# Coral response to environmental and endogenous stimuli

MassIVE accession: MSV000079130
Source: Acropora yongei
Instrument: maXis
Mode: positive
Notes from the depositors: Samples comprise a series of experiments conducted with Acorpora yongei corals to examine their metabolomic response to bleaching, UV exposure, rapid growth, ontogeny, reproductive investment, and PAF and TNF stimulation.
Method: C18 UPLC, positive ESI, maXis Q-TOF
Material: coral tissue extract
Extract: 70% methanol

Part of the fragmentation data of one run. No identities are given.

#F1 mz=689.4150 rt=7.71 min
184.0723 100
199.0233 36
217.1277 32
226.9460 37
229.1579 31
281.0891 37
290.2923 41
326.9012 32
352.8959 39
369.2277 41
409.1716 41
414.8675 37
420.8804 32
439.3037 31
515.3969 41
532.3672 35
554.2633 35
563.4044 36
624.3528 36
629.3306 33
633.4161 31
653.3095 44

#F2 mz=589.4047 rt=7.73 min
237.1282 50
252.8983 48
259.1620 67
281.1023 80
290.0955 56
293.1611 48
299.1890 53
300.2035 66
304.2570 48
305.2594 100
306.2144 52
306.2910 58
317.1445 57
325.1009 49
445.2761 52
445.3727 54
452.3254 98
463.2902 50
532.2034 49
545.1595 54
568.3466 48
587.4495 50

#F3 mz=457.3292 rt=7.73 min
114.9873 54
162.9427 58
165.0836 98
177.0105 55
185.0755 54
185.1324 58
195.0118 60
199.1411 67
209.0718 78
217.0397 56
221.1342 58
240.1503 64
267.1262 65
295.2043 64
311.1866 56
313.2032 100
314.2072 56
331.2091 99
359.2762 70
369.2887 69
372.0859 63
455.2832 62

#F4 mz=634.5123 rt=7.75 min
165.0629 4
180.1351 5
227.9450 4
261.1421 4
262.1852 4
301.7932 5
304.2600 53
305.2630 11
314.2197 4
326.7603 4
348.1483 5
349.2127 18
350.2145 26
351.2353 7
352.2188 4
352.2898 4
353.2640 100
354.2680 23
355.2736 9
356.9106 4
357.2453 4
572.3572 4

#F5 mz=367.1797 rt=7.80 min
76.0011 26
95.0206 29
133.0997 23
135.1140 23
151.0381 27
161.0632 23
169.1097 23
183.0748 28
195.0981 23
205.0391 24
206.1156 59
209.0461 42
241.0734 28
249.0708 55
255.0911 37
258.0924 24
271.1388 30
320.2310 36
321.2352 33
338.2307 100
356.2537 32
358.3038 24

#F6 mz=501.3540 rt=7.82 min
90.9810 18
158.9635 25
184.0728 16
222.1835 13
226.9523 24
266.8958 16
285.1884 16
301.2551 25
349.1789 17
350.2098 20
373.2095 14
385.1909 17
397.1644 14
431.2534 16
435.1803 13
441.2963 14
445.2636 15
461.3073 100
461.3954 15
462.3098 25
463.1240 13
480.3180 15

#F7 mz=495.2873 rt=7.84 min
107.0870 10
130.8526 9
143.0917 12
181.1577 12
184.0700 13
211.0743 10
220.1327 8
220.9425 9
231.0574 9
262.2540 9
319.2257 12
343.1994 10
367.1969 8
369.2390 100
370.2486 12
371.2433 8
375.2107 11
390.2189 10
431.0348 8
436.3148 10
439.2005 10
457.3138 10

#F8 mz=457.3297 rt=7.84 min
93.0735 44
111.1196 38
121.1033 40
123.1164 44
155.0887 35
163.1058 33
176.1172 36
176.9899 34
198.1431 34
203.0787 46
258.0746 32
297.0525 37
301.1898 46
327.0460 47
331.2053 40
343.1949 100
349.2174 73
365.2013 34
390.2503 40
416.3494 43
433.2068 51
455.2291 34

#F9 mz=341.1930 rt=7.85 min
105.0004 92
135.0102 76
153.0187 76
165.0228 82
171.0333 80
183.0322 63
185.0517 79
191.0777 63
193.0497 65
195.1180 100
201.0475 63
203.0617 63
220.0560 65
223.0538 94
230.0571 89
232.0750 72
234.0833 65
237.0462 80
263.0932 90
268.0938 75
287.1750 85
338.2361 85

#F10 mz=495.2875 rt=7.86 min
109.0982 6
124.9983 6
143.0822 5
161.1369 6
198.9620 6
203.1412 6
242.1413 6
264.1590 7
314.0518 7
318.1173 6
343.1916 28
361.2087 11
369.2388 100
369.8676 6
370.2433 25
387.2470 9
397.2772 6
478.2771 7
478.4753 5
479.3507 6
493.2342 7
493.3814 5

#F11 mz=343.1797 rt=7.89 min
93.0676 53
95.0845 51
102.0562 52
105.0697 50
110.9766 52
119.0907 50
121.1015 53
123.1181 58
124.9867 69
133.0998 56
135.0490 57
135.0799 53
162.1002 66
165.0289 57
183.0305 100
191.0329 97
199.0763 52
202.0526 53
211.0639 62
229.1274 51
250.0828 55
259.1649 60

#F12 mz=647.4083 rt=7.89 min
168.0887 6
193.0876 7
323.1442 6
327.2115 8
332.1572 7
343.1917 100
344.1964 21
345.1956 7
345.2288 8
347.2949 6
349.2114 9
351.0136 6
361.2026 34
362.2036 11
362.2571 6
364.2953 8
365.1276 6
379.3027 6
384.1943 6
486.1877 6
588.1677 6
614.4705 6

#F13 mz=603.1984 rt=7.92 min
295.2156 13
315.0176 13
325.2121 100
325.2744 17
326.2070 22
340.2874 14
420.2388 13
473.2245 14
498.2034 20
499.2178 61
499.2679 14
500.2129 23
501.2276 17
525.1855 14
526.2142 15
527.2105 34
528.2020 23
529.1894 14
543.1943 24
543.2261 15
544.2091 15
601.3832 15

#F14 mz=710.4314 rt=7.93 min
125.1025 5
149.1320 10
167.1445 6
168.1431 5
184.0708 39
241.1785 18
259.1885 9
268.2658 8
272.1883 10
341.3067 11
396.1687 5
434.2334 5
459.2765 5
461.1880 5
508.2984 8
525.3114 5
525.4503 100
526.4537 55
527.4551 19
528.4612 6
708.4965 6
708.5338 8

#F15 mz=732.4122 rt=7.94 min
140.0673 8
207.9981 100
263.1596 8
281.1590 8
289.1505 9
307.1554 8
318.9084 8
325.2091 8
338.9382 8
395.3492 9
401.2513 8
449.2942 20
458.9439 8
461.1773 8
525.4536 22
526.4480 14
538.2255 8
547.4317 38
548.4564 8
549.4428 10
645.4066 12
647.4572 8

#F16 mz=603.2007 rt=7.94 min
177.1059 18
199.0260 16
251.9592 17
277.2450 15
283.2017 16
299.2406 16
319.1914 25
322.2436 17
323.9858 17
325.2104 100
326.2263 40
331.2224 17
337.2003 15
338.2070 29
456.1938 17
472.2126 21
499.2019 27
527.2077 35
528.2166 22
530.2080 17
544.2011 26
601.3816 16

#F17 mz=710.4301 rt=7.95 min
149.1299 5
164.1442 5
167.1380 5
184.0718 24
209.1470 5
241.1753 17
244.1301 5
259.1826 5
267.2650 9
291.1341 6
341.3067 12
342.3126 8
343.3129 5
427.2537 6
430.9268 5
511.3931 5
525.1592 5
525.4532 100
526.4560 50
527.4573 11
544.3754 5
675.3821 5

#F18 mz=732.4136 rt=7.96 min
120.9704 13
149.1357 15
189.1155 13
207.9978 100
219.0530 13
288.9277 12
325.2282 14
360.0052 12
407.2099 12
448.3140 14
454.2116 15
491.3147 12
525.4470 28
526.4580 14
529.1508 14
547.4308 36
548.4382 21
549.4451 32
553.3319 13
645.4071 35
647.4583 13
675.4028 12

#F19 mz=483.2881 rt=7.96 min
104.1073 15
107.0869 18
133.1021 15
134.9800 16
145.0982 13
149.0612 12
150.0908 14
150.1249 15
159.0743 14
184.0754 13
189.1687 14
233.0641 14
240.0212 16
262.9341 17
265.0554 15
349.2051 31
357.2402 100
358.2436 29
440.2599 14
462.2976 13
481.2569 13
481.3400 15

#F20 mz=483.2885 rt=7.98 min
104.1098 36
184.0746 13
194.9342 14
210.0486 19
240.9190 12
281.1158 12
308.2133 12
350.2167 18
354.0334 13
357.2383 100
358.2488 49
359.2123 15
365.2119 16
401.2037 13
407.2778 12
422.7811 15
427.2697 12
440.3138 28
444.2816 13
463.1148 15
463.3033 25
466.2337 13

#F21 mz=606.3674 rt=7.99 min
142.0861 74
162.9276 54
166.0876 68
177.1086 66
194.1181 57
200.9561 58
209.1180 70
255.1791 56
265.9469 54
276.1660 55
279.1938 69
331.1900 67
337.2697 55
365.2043 55
375.2253 67
455.7734 68
538.2919 100
544.3563 58
603.2324 95
603.3970 88
603.4280 58
604.2311 90

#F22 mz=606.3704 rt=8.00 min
123.1182 67
132.9022 49
158.9615 58
211.1574 63
245.1537 60
254.1403 60
309.2061 51
331.2295 56
349.2561 63
351.1480 57
351.1965 51
404.9164 100
430.7359 67
469.3280 51
472.9003 50
505.2852 57
528.3854 53
538.2656 73
564.2734 63
566.3222 49
604.4168 56
604.4531 54

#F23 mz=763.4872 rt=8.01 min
145.0595 99
184.0862 72
200.9453 64
216.9282 63
226.9505 65
235.1311 70
255.1788 70
262.9207 70
269.1955 70
285.9242 60
288.9150 79
291.1573 75
343.2863 60
369.2311 64
379.9078 74
395.1907 67
428.2983 74
431.2896 72
462.2667 63
495.3302 100
496.3107 72
575.4100 79

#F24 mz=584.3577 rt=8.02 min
125.0960 62
144.0716 53
177.1140 76
206.1501 47
209.0807 51
226.9536 100
233.1309 50
245.1853 48
326.2074 44
333.3088 74
337.6539 57
362.9224 44
369.2122 56
370.1004 65
379.9284 60
446.2809 54
461.1813 43
516.1612 45
535.4458 49
582.3426 44
582.3788 72
582.5933 64

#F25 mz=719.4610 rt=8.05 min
100.9115 31
184.0729 34
207.9998 31
211.1330 51
221.0720 38
226.9478 31
239.1552 35
243.9338 31
267.2692 31
298.9136 32
323.2089 32
341.3010 63
371.2570 30
376.2202 39
500.9687 37
514.0871 33
532.4006 34
533.4193 100
534.4241 52
643.3315 46
654.3828 40
686.4162 32

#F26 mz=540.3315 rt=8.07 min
89.0625 67
136.1129 69
140.0698 61
155.1008 61
158.9637 60
200.9510 73
226.9460 62
280.2556 56
295.1512 77
405.2825 67
408.1981 56
424.8707 56
437.2082 81
437.2706 73
445.2638 61
450.3555 61
453.3082 71
467.7390 76
474.3302 64
493.0760 58
537.8566 60
538.4291 100

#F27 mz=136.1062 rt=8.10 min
96.0809 15
105.0577 10
106.0650 42
107.0745 11
118.0616 4
120.0784 24
121.0874 100
122.0937 8
134.0997 8

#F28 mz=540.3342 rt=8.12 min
96.9276 31
107.9683 30
121.0626 27
123.1253 25
200.9535 100
252.0296 28
252.8929 25
278.1016 27
293.2030 32
324.2162 42
336.9326 27
343.3172 29
351.1830 31
363.3252 30
398.3995 34
417.2232 26
469.2824 25
480.4932 33
481.3504 29
498.4925 25
532.3796 27
537.2940 26

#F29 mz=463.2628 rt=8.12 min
95.0849 55
147.1168 39
158.9592 41
175.1388 40
193.0858 52
212.9464 40
234.9063 41
237.0494 46
279.1871 49
287.1955 46
305.1403 39
347.1778 46
347.8233 46
351.2203 39
355.2224 100
357.2396 38
385.2188 43
394.2078 38
410.9703 49
418.3011 44
461.2635 46
461.3148 46

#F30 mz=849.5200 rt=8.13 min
158.9642 46
184.0704 100
226.9501 50
242.9194 48
277.1400 41
307.1565 42
313.2766 43
319.2223 46
369.9022 43
374.8833 46
379.2571 52
421.2492 48
463.2884 42
508.8545 46
666.2908 43
680.3370 45
709.5261 56
756.5380 47
805.4814 46
818.5362 58
829.5278 47
846.5725 50

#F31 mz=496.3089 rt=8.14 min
90.9791 47
158.9664 53
175.1201 56
177.0876 36
182.0882 44
206.0759 39
232.9274 47
247.9166 44
272.9182 33
274.8582 36
278.8916 43
324.2945 36
369.2473 55
372.9008 45
392.3009 41
412.3141 38
428.2416 34
459.3797 41
493.3284 60
494.3147 41
494.3425 100
494.5625 35

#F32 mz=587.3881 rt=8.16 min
155.0458 63
176.0609 69
221.1604 64
236.9163 64
263.1559 60
268.1512 56
293.1707 56
311.1789 68
351.1811 59
351.2377 64
392.1417 72
411.1172 73
439.2984 56
446.2584 67
517.3628 58
519.3338 100
530.4040 57
544.3966 60
549.3438 69
551.3794 64
568.3596 57
585.8864 59

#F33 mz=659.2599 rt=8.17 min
136.1125 61
216.9190 66
226.9454 61
237.1124 100
277.1418 63
278.1731 80
351.2234 85
352.2316 88
369.1426 62
370.2064 64
391.1807 76
394.3281 61
464.3521 62
496.3457 76
496.8381 74
498.4185 66
515.4136 58
517.4744 70
525.2784 63
531.2293 74
535.4716 79
652.7331 69

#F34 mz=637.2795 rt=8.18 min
127.0733 7
129.9906 8
152.1109 9
180.0789 8
214.1463 7
217.1858 7
226.9453 23
347.1394 10
347.8956 7
375.1702 8
393.0782 16
455.2964 7
481.1757 8
485.2617 8
485.2968 10
522.9001 8
525.1779 22
526.1938 11
574.4346 8
574.8401 8
581.2409 100
582.2474 23

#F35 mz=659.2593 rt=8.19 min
107.0846 78
201.1626 69
212.9078 74
242.0661 86
248.9355 70
278.2433 72
311.2602 69
320.1035 64
367.0317 79
373.2267 77
376.0541 69
379.2874 64
381.0841 69
391.1617 64
433.2053 76
455.1867 91
504.3506 100
505.3906 82
529.2321 68
535.4818 64
536.5137 68
619.3547 74

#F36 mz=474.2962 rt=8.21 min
122.0957 40
135.0791 42
192.0548 45
200.9516 100
201.9508 37
250.1759 37
341.2061 35
362.2951 33
363.1453 35
395.1787 41
406.3459 35
413.2078 36
415.2319 41
420.2350 37
451.3055 42
453.3245 43
466.6585 45
470.6567 45
471.3098 40
471.3527 55
472.3688 76
472.7660 42

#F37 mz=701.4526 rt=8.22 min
90.9808 38
137.0779 25
163.0747 36
184.0721 31
226.9524 100
226.9786 34
237.0759 30
263.1078 26
264.1030 32
289.1469 28
363.9232 26
364.0713 28
405.3116 26
418.1650 26
430.9072 27
433.3170 29
479.2269 27
485.3939 26
536.3199 30
550.1891 32
659.2783 41
665.4559 31

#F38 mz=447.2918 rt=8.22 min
107.9637 18
117.0299 14
123.0762 14
128.9536 14
137.0756 14
144.0779 16
157.0996 14
158.9577 14
162.9527 25
181.0954 21
209.0400 17
258.1151 19
304.2357 14
310.1936 15
401.3028 17
415.2803 100
415.3333 15
416.2837 26
417.2377 17
417.2824 15
445.2463 14
445.3093 14

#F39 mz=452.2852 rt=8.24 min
95.0476 70
147.1136 74
241.9762 82
260.1718 67
286.1697 70
315.0352 60
318.8867 60
325.2188 56
327.2344 73
336.9037 58
341.1213 69
341.2390 56
346.2238 97
379.1515 62
409.3037 64
409.9885 70
418.2870 56
423.3247 82
433.2961 64
449.3457 78
450.1898 69
450.2954 100

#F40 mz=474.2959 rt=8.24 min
150.0903 76
200.9491 100
209.0802 61
219.0730 66
219.2086 60
263.1722 68
283.2616 60
287.2008 50
311.1511 52
326.1455 49
331.2582 49
337.2070 60
428.2280 47
430.0048 47
433.3070 99
436.2923 54
452.3103 45
471.3130 53
471.3621 54
472.3118 51
472.3601 84
472.7918 49

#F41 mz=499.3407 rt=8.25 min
149.1337 41
158.9623 100
159.9636 41
160.9670 38
194.0290 50
226.9547 98
247.1268 35
247.9253 36
280.2884 53
291.2182 38
319.1817 47
351.2187 41
366.1893 43
371.2336 38
425.1530 43
430.3103 42
441.2196 37
458.3083 44
480.3252 50
483.1645 41
496.3019 45
497.3259 96

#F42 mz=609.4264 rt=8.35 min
109.0998 16
110.0583 18
133.0983 26
171.1178 30
173.1297 23
175.1455 22
185.1336 30
200.9504 17
201.1713 17
231.2122 21
241.1947 35
242.2064 19
261.2168 18
281.2194 17
305.2056 18
333.2409 100
334.2503 19
387.2909 20
499.3457 17
513.3511 23
517.4050 17
591.4413 38

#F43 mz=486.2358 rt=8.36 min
91.0626 19
125.0915 18
161.1315 17
176.9922 21
196.0640 18
216.9226 17
279.0376 17
315.0996 18
315.1631 100
316.1578 17
321.0447 17
333.1770 39
333.2324 29
348.1487 77
348.6575 17
371.2538 18
416.3080 18
447.3208 41
448.3373 28
454.3471 17
465.3276 22
483.3523 19

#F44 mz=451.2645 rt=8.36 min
149.1316 13
159.1269 18
179.0687 16
195.9637 14
254.9123 19
254.9885 14
265.1654 14
288.0417 17
288.9208 15
301.1236 11
305.2334 12
309.1855 17
338.9459 11
343.2227 100
344.2197 26
346.3246 10
346.7840 14
368.2381 14
375.3295 21
381.3139 13
387.2478 17
393.2196 12

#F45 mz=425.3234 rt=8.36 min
95.0866 21
107.0909 22
121.1017 32
123.1137 21
161.1012 22
161.1315 21
173.0932 100
174.0976 62
175.1074 51
190.0910 20
191.1073 92
191.1378 21
192.1120 22
225.0313 20
225.1627 20
227.1504 19
229.1520 21
243.1732 21
297.2201 25
306.1938 21
327.2488 21
390.2535 20

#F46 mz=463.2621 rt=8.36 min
129.9864 17
143.0819 16
203.1890 12
207.9800 14
208.0029 12
229.1249 11
263.1276 16
263.1987 13
327.2304 15
340.1598 19
349.1190 14
355.2218 100
356.2301 19
360.3449 13
373.3003 11
373.3388 11
377.2454 44
378.2964 11
443.3175 11
446.3270 14
448.3559 14
461.3692 11

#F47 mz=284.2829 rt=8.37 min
97.0651 20
100.0713 19
102.0904 100
107.0823 16
115.0937 21
116.1097 24
121.1034 46
123.0119 12
130.1175 16
144.1412 21
158.1552 17
165.0729 17
172.1637 20
184.0962 14
186.1813 44
200.2007 19
214.2102 18
227.1611 9
246.8605 19
259.1292 31
270.1066 16
282.1368 16

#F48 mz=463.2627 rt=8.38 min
101.9735 9
107.9655 8
129.9859 8
131.0454 13
178.0096 14
219.0992 8
264.0410 9
292.1592 13
294.3062 11
313.2428 9
327.2308 12
333.2310 9
341.3032 9
355.2214 100
356.2309 36
373.2321 10
377.2391 9
405.2265 8
421.3036 10
461.2220 9
461.2895 11
461.3246 8

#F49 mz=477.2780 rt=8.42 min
107.0804 3
131.0469 7
155.0261 2
184.0776 3
195.1144 2
198.0779 2
205.1279 2
291.1945 2
344.2233 2
347.1873 2
367.2221 2
369.2387 100
369.7404 2
370.2433 25
371.2434 4
387.2508 4
410.2586 2
414.1901 2
437.2975 4
463.9623 2
475.2703 2
475.3268 6

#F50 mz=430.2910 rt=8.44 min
95.0845 62
97.0840 50
105.0690 58
121.1015 38
123.1151 57
131.0875 48
135.1160 61
145.1022 58
147.1175 39
149.0953 57
149.1329 89
158.9599 52
161.0959 42
162.0977 39
163.1484 40
175.1121 100
203.1744 60
213.1197 46
257.2366 65
314.2305 39
333.2535 49
388.2542 38

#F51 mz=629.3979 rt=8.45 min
158.9610 63
189.1588 76
201.1681 100
226.9516 63
227.1885 63
247.9160 96
257.2302 79
309.1604 76
327.2282 68
331.2221 65
335.2657 78
347.2827 82
386.2569 87
425.3091 93
431.3183 71
463.1998 66
497.3090 66
510.4607 90
555.1625 76
618.9335 65
626.4086 97
627.8976 88

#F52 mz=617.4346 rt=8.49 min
106.9632 54
179.1779 57
181.1359 54
193.1627 62
200.9483 83
200.9879 100
221.1225 58
227.9545 71
231.8986 59
235.1284 62
244.2077 53
249.1557 57
302.1016 62
372.9888 67
413.8832 57
443.3467 70
495.2881 66
562.3422 59
607.6138 54
615.3755 67
615.5757 66
615.9229 99

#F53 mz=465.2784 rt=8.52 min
120.9023 21
131.0434 27
149.1313 16
154.9444 16
158.9665 15
177.0951 38
179.0683 23
182.0876 15
197.0317 16
226.9546 14
294.3192 18
295.1370 17
318.9116 15
345.8647 17
357.2380 100
358.2398 40
359.2401 19
375.2901 24
408.2817 16
421.2595 16
427.3183 15
445.3763 20

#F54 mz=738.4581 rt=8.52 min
145.0499 7
158.9598 7
173.0112 6
184.0687 14
186.0160 7
195.1689 7
213.1958 7
226.9546 7
269.2089 15
270.2131 16
287.2213 7
300.2175 9
330.9215 6
381.2626 7
381.2960 9
430.9008 6
462.8699 7
472.2251 6
481.3464 6
553.4805 100
554.4839 34
555.4837 16

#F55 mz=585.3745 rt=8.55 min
107.9657 40
158.9631 100
174.9380 46
216.9720 39
221.1192 42
226.9525 62
242.9276 48
245.9458 64
299.2094 39
300.1534 44
303.0635 42
310.2672 55
336.8746 50
353.2507 62
381.1617 68
385.2171 54
489.3450 76
490.3330 45
509.4091 48
511.2884 44
529.4243 45
582.3806 44

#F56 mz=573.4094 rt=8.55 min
138.0934 64
148.9977 44
201.0524 52
236.9258 46
248.1918 52
263.0819 48
301.1368 53
304.9095 51
353.2304 53
375.3134 45
397.1038 47
442.9731 52
443.3627 62
445.2699 45
453.3626 46
475.3442 48
488.2261 52
500.3137 54
503.3721 100
504.3729 48
507.1432 51
507.3477 54

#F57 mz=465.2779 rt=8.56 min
123.9385 23
137.0171 19
137.0547 21
137.0870 19
139.0793 23
151.0718 22
165.0484 39
167.0671 31
177.0914 55
178.0894 19
179.1506 19
189.1300 26
191.1784 19
193.0818 20
236.1326 20
277.2013 21
318.1510 21
357.2429 100
357.3164 19
358.2478 27
375.2490 21
385.3376 31

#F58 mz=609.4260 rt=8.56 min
95.0843 27
109.0996 21
121.1022 22
129.0510 22
133.0970 38
149.1275 24
159.1126 45
196.1329 25
200.9507 43
215.1758 35
217.1846 29
230.1911 22
295.2426 28
309.2229 22
331.2280 43
333.2397 31
335.2554 100
336.2607 31
339.2269 34
447.3687 22
591.4311 32
607.4598 28

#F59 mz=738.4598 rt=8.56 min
95.0843 8
113.0997 9
121.0991 9
129.1003 11
155.0085 10
184.0735 9
195.1762 11
231.0954 9
255.2069 10
269.2093 28
270.2094 10
300.2183 16
300.2437 9
327.1630 9
330.2118 9
342.1398 9
342.3191 13
354.2308 8
378.9030 9
526.3049 9
553.4789 100
554.4855 30

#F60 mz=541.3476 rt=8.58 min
127.0507 29
158.9656 37
180.1107 37
184.0664 37
200.9485 100
220.0930 29
226.9691 33
310.8978 29
325.8322 32
340.8524 28
361.2960 26
365.2067 28
365.2675 26
395.2490 26
463.3100 39
477.3063 30
498.3202 30
502.3355 36
525.3644 28
538.1176 26
539.3278 28
539.3952 37

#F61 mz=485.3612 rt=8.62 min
104.1050 100
123.0784 95
147.1210 85
171.1342 79
181.0794 76
185.0700 73
193.0850 77
200.1336 50
215.0212 55
243.9399 62
245.0914 71
285.8737 58
295.1542 92
305.1599 70
312.7929 88
359.2383 50
377.2784 61
385.2250 61
421.1372 48
422.8092 61
441.8555 59
445.2632 64

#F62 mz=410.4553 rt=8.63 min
91.0530 69
123.1171 77
135.0815 68
135.1153 75
136.1175 81
149.1290 72
149.9248 93
150.1247 85
159.1168 71
161.1036 68
161.1238 83
171.1214 71
175.1067 89
185.1294 71
186.1384 87
186.2155 100
187.2234 71
195.1119 77
201.1712 75
250.1681 71
270.3150 71
309.2098 72

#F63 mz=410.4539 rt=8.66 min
105.0903 100
106.0937 39
107.1101 39
109.1216 36
119.1146 43
123.1441 35
131.1063 44
143.1106 49
149.1640 43
159.1213 45
184.1612 40
189.1334 38
192.2486 43
200.1971 37
213.2158 42
227.2203 39
237.1953 33
251.2185 33
293.2966 33
314.3876 33
324.3002 33
391.4139 59
